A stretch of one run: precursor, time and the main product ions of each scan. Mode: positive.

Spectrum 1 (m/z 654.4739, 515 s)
Ion m/z = 115.113; 173.155; 174.161; 185.134; 214.156; 231.196; 233.173; 239.088; 243.176; 251.185; 265.966; 289.234; 313.195; 317.177; 371.237; 401.229; 402.232; 429.278; 650.931; 651.508; 652.453; 652.509
intensity = 27; 83; 24; 36; 76; 82; 33; 24; 22; 21; 25; 24; 23; 22; 31; 80; 47; 38; 22; 100; 50; 81

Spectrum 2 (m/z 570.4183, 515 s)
Ion m/z = 129.986; 133.104; 158.963; 226.952; 242.974; 265.968; 291.161; 311.129; 374.308; 389.274; 417.341; 452.269; 485.353; 505.379; 531.370; 545.351; 557.853; 567.388; 567.440; 568.423; 568.470; 568.623
intensity = 39; 41; 95; 100; 53; 53; 40; 41; 38; 45; 58; 40; 41; 82; 52; 43; 41; 57; 40; 50; 43; 43

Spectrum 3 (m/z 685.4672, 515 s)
Ion m/z = 120.988; 135.056; 227.962; 249.106; 359.220; 373.235; 401.229; 402.232; 403.240; 405.273; 406.252; 429.268; 430.269; 523.515; 587.190; 639.108; 681.544; 681.590; 682.559; 682.958; 683.480; 683.516
intensity = 28; 30; 34; 41; 28; 28; 100; 79; 49; 31; 29; 53; 32; 35; 28; 32; 45; 50; 33; 38; 60; 40

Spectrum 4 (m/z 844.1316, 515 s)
Ion m/z = 226.951; 265.202; 265.963; 284.176; 294.943; 321.175; 323.058; 401.932; 430.929; 505.339; 602.423; 640.431; 669.458; 742.475; 807.548; 825.575; 840.472; 840.548; 840.640; 840.991; 841.585; 842.589
intensity = 63; 27; 37; 23; 28; 26; 28; 29; 23; 24; 33; 25; 25; 24; 24; 29; 27; 44; 33; 24; 100; 35

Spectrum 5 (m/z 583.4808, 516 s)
Ion m/z = 108.087; 181.957; 226.942; 311.178; 325.224; 327.202; 328.229; 333.162; 343.354; 344.140; 355.277; 389.145; 390.295; 397.260; 409.207; 429.345; 469.300; 538.878; 580.458; 581.436; 581.510; 581.890
intensity = 86; 83; 76; 81; 68; 95; 68; 68; 76; 76; 73; 86; 68; 78; 93; 95; 69; 83; 85; 100; 88; 71

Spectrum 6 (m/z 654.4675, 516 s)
Ion m/z = 115.112; 117.089; 158.965; 173.153; 185.137; 214.155; 226.954; 231.194; 289.236; 317.176; 369.264; 371.240; 401.232; 411.362; 429.280; 445.309; 543.387; 545.360; 651.511; 651.942; 652.461; 652.512
intensity = 20; 44; 27; 97; 41; 28; 22; 34; 30; 20; 25; 30; 100; 20; 18; 24; 21; 20; 68; 20; 43; 70

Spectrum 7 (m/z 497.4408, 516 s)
Ion m/z = 158.962; 158.987; 161.017; 175.142; 224.949; 226.942; 227.131; 227.209; 252.893; 262.914; 265.963; 318.794; 367.826; 369.319; 420.377; 432.375; 436.262; 441.303; 451.022; 454.695; 470.391; 495.305
intensity = 100; 44; 56; 68; 49; 54; 48; 41; 46; 49; 43; 54; 41; 56; 65; 50; 41; 51; 44; 43; 70; 43

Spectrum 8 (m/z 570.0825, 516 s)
Ion m/z = 158.965; 226.950; 227.947; 244.756; 276.158; 299.258; 301.178; 334.171; 360.789; 439.333; 503.736; 505.389; 505.424; 515.407; 533.329; 549.990; 565.001; 567.400; 567.457; 567.751; 567.798; 568.025
intensity = 24; 100; 26; 20; 22; 22; 27; 20; 21; 21; 23; 29; 22; 27; 22; 21; 21; 50; 20; 26; 22; 23

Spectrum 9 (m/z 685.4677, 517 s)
Ion m/z = 129.986; 165.098; 177.055; 329.198; 361.236; 401.236; 402.226; 429.273; 440.213; 443.296; 505.460; 567.679; 576.770; 590.133; 597.610; 651.732; 681.571; 682.554; 682.591; 683.250; 683.467; 683.517
intensity = 46; 47; 44; 43; 43; 100; 51; 78; 42; 43; 42; 44; 43; 50; 44; 67; 56; 46; 52; 67; 60; 53

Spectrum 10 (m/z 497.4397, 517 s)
Ion m/z = 59.931; 90.968; 112.964; 118.997; 158.966; 158.986; 161.027; 197.879; 226.218; 226.954; 227.140; 268.785; 270.240; 274.805; 307.791; 319.799; 323.137; 431.350; 432.884; 463.177; 480.214; 495.424
intensity = 29; 28; 26; 31; 36; 58; 36; 34; 28; 100; 28; 32; 29; 30; 25; 30; 34; 27; 25; 25; 29; 38

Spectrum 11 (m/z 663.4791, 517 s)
Ion m/z = 77.877; 189.149; 226.959; 233.073; 307.109; 311.153; 327.079; 377.229; 383.137; 384.151; 403.233; 439.204; 440.206; 495.267; 495.324; 496.265; 551.326; 552.323; 553.344; 607.394; 661.485; 661.503
intensity = 13; 14; 20; 13; 19; 14; 46; 19; 24; 35; 21; 33; 26; 100; 14; 38; 29; 16; 13; 36; 45; 28

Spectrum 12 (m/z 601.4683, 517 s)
Ion m/z = 84.089; 111.093; 142.938; 161.143; 164.926; 171.922; 174.968; 203.023; 226.949; 226.976; 265.153; 282.248; 310.042; 314.660; 317.172; 318.174; 318.210; 319.200; 345.207; 486.826; 599.385; 599.441
intensity = 7; 8; 7; 7; 6; 7; 7; 7; 7; 11; 7; 8; 8; 6; 100; 18; 7; 11; 6; 9; 8; 14

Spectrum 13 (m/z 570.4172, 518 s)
Ion m/z = 146.977; 158.966; 172.097; 174.159; 226.951; 253.190; 262.276; 297.208; 325.220; 345.221; 362.920; 397.228; 408.335; 430.895; 436.138; 500.385; 501.399; 505.394; 507.268; 534.326; 566.353; 568.547
intensity = 31; 60; 28; 27; 100; 28; 26; 26; 32; 28; 68; 33; 27; 26; 27; 32; 47; 26; 25; 28; 34; 26

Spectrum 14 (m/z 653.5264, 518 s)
Ion m/z = 90.013; 115.111; 117.093; 135.964; 148.083; 149.134; 158.961; 230.174; 239.125; 367.277; 369.258; 371.190; 401.229; 402.233; 619.433; 628.101; 628.758; 631.459; 651.475; 651.514; 651.933; 652.001
intensity = 15; 17; 17; 14; 14; 14; 21; 17; 22; 14; 44; 14; 100; 57; 18; 15; 16; 27; 25; 36; 21; 16

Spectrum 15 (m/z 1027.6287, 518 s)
Ion m/z = 158.969; 226.947; 243.094; 248.917; 265.970; 267.125; 277.183; 296.951; 297.181; 315.151; 361.184; 363.258; 365.135; 366.137; 367.146; 424.218; 563.310; 685.437; 686.435; 686.502; 714.320; 1025.737
intensity = 5; 10; 3; 3; 6; 3; 3; 3; 3; 3; 3; 4; 100; 13; 5; 3; 3; 15; 7; 3; 3; 4

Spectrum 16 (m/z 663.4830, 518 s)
Ion m/z = 117.088; 147.120; 226.950; 251.053; 253.231; 313.265; 327.076; 328.086; 383.142; 384.138; 403.250; 413.288; 439.195; 440.204; 495.266; 496.271; 551.329; 552.334; 607.389; 660.391; 660.487; 661.493
intensity = 14; 12; 17; 18; 12; 11; 31; 18; 43; 28; 11; 12; 50; 30; 100; 31; 26; 21; 28; 12; 11; 50

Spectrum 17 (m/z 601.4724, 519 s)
Ion m/z = 135.105; 139.077; 147.112; 158.158; 167.109; 226.949; 247.946; 291.191; 310.189; 317.172; 318.175; 319.178; 347.219; 415.368; 416.273; 455.336; 550.923; 598.393; 599.079; 599.429; 599.474; 599.527
intensity = 8; 6; 6; 6; 9; 6; 6; 6; 7; 100; 22; 6; 8; 6; 6; 6; 7; 5; 5; 10; 7; 6

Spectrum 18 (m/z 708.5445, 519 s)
Ion m/z = 261.112; 265.967; 327.083; 329.238; 383.138; 384.163; 393.219; 429.291; 439.202; 469.326; 495.265; 496.264; 551.327; 552.331; 607.396; 608.400; 670.468; 670.970; 671.474; 705.507; 706.511; 708.538
intensity = 20; 17; 21; 21; 53; 20; 19; 17; 21; 24; 100; 37; 26; 26; 41; 21; 37; 33; 22; 17; 26; 17

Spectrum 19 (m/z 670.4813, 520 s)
Ion m/z = 668.489
intensity = 100

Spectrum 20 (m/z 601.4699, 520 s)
Ion m/z = 167.066; 167.099; 168.178; 233.074; 246.149; 261.175; 291.153; 301.146; 317.084; 317.171; 318.178; 319.169; 319.236; 343.192; 345.197; 346.219; 359.249; 461.394; 487.396; 583.393; 598.441; 599.472
intensity = 4; 4; 4; 4; 4; 4; 4; 4; 5; 100; 11; 8; 5; 4; 5; 4; 4; 4; 4; 4; 5; 11

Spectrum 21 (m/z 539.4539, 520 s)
Ion m/z = 130.985; 134.103; 158.961; 184.879; 189.015; 200.948; 265.956; 282.268; 308.189; 314.060; 323.265; 330.166; 392.482; 412.730; 450.123; 469.330; 471.400; 499.264; 504.159; 537.329; 537.438; 537.493
intensity = 43; 68; 82; 53; 58; 46; 58; 47; 47; 51; 48; 45; 48; 52; 49; 100; 51; 49; 64; 52; 51; 49

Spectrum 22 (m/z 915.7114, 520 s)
Ion m/z = 129.984; 158.961; 164.921; 189.030; 226.956; 329.168; 453.947; 469.331; 469.381; 470.330; 601.427; 627.367; 629.401; 631.410; 669.474; 677.481; 844.608; 845.604; 864.900; 911.655; 912.639; 913.643
intensity = 14; 12; 12; 14; 14; 14; 10; 100; 17; 23; 11; 11; 14; 10; 17; 13; 10; 13; 10; 12; 16; 26

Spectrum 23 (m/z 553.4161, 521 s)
Ion m/z = 133.104; 141.841; 144.935; 163.146; 167.109; 191.057; 262.263; 263.196; 264.206; 273.260; 311.286; 312.173; 313.180; 313.944; 314.185; 315.170; 471.348; 477.751; 550.397; 550.624; 551.463; 551.631
intensity = 2; 2; 2; 4; 2; 2; 2; 12; 6; 3; 2; 3; 100; 2; 16; 8; 2; 3; 3; 4; 4; 4

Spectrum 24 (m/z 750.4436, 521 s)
Ion m/z = 164.924; 271.921; 333.058; 353.080; 387.212; 487.183; 669.463; 669.960; 670.001; 693.348; 694.352; 695.350; 696.343; 709.382; 710.383; 711.378; 712.378; 713.403; 746.542; 748.013; 748.510; 748.550
intensity = 9; 6; 9; 5; 7; 8; 6; 7; 6; 21; 11; 9; 6; 100; 29; 50; 25; 7; 5; 9; 10; 7

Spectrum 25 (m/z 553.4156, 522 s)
Ion m/z = 51.064; 128.950; 142.936; 144.956; 147.114; 204.243; 263.195; 286.187; 299.165; 303.816; 310.931; 312.182; 313.180; 314.184; 315.179; 316.180; 468.245; 483.328; 550.344; 550.631; 551.351; 551.632
intensity = 9; 7; 33; 9; 7; 8; 14; 7; 8; 10; 8; 9; 100; 17; 13; 7; 11; 7; 7; 11; 7; 9

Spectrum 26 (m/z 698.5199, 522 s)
Ion m/z = 198.991; 223.091; 226.951; 294.931; 311.302; 332.842; 417.219; 430.909; 575.524; 629.486; 631.431; 631.477; 669.464; 669.963; 673.450; 695.498; 695.521; 696.023; 696.463; 696.630; 696.850; 696.976
intensity = 19; 23; 100; 19; 23; 19; 24; 30; 19; 28; 28; 35; 57; 46; 20; 33; 27; 19; 27; 22; 24; 26

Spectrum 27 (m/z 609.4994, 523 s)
Ion m/z = 134.998; 141.070; 190.011; 233.107; 240.238; 241.204; 243.945; 267.164; 270.976; 284.753; 295.150; 301.136; 327.192; 331.229; 343.221; 544.487; 570.654; 606.696; 606.916; 607.446; 607.490; 607.744
intensity = 61; 49; 52; 49; 45; 52; 50; 47; 52; 47; 58; 52; 56; 48; 51; 49; 66; 53; 48; 100; 73; 66

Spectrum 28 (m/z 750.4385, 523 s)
Ion m/z = 317.053; 331.147; 333.065; 388.203; 473.152; 487.180; 488.180; 505.188; 522.227; 631.441; 654.320; 693.344; 693.439; 694.353; 695.354; 709.377; 710.382; 711.375; 712.379; 747.534; 748.012; 748.521
intensity = 8; 6; 7; 7; 9; 13; 6; 9; 6; 8; 8; 17; 7; 9; 11; 100; 55; 71; 31; 11; 10; 15

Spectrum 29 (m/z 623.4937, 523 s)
Ion m/z = 84.077; 164.916; 181.086; 211.095; 226.951; 245.042; 259.244; 279.156; 288.074; 317.116; 317.821; 331.200; 337.111; 341.358; 366.233; 433.351; 434.331; 555.343; 620.454; 620.501; 620.539; 621.447
intensity = 7; 7; 8; 22; 9; 7; 8; 7; 7; 7; 7; 7; 7; 11; 8; 7; 7; 7; 14; 10; 7; 100

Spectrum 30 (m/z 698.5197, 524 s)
Ion m/z = 213.076; 226.949; 362.923; 417.219; 430.913; 591.447; 616.260; 627.459; 631.471; 655.963; 661.767; 669.470; 673.084; 678.207; 694.969; 695.472; 695.525; 695.590; 696.008; 696.472; 696.564; 696.972
intensity = 39; 100; 59; 74; 43; 49; 45; 54; 40; 43; 40; 57; 40; 40; 38; 66; 79; 44; 39; 72; 47; 52

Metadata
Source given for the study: LapTop
Mass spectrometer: maXis
Study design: 47 runs from 96-well plate positions, measured on a maXis instrument.
Title: LapTop v2
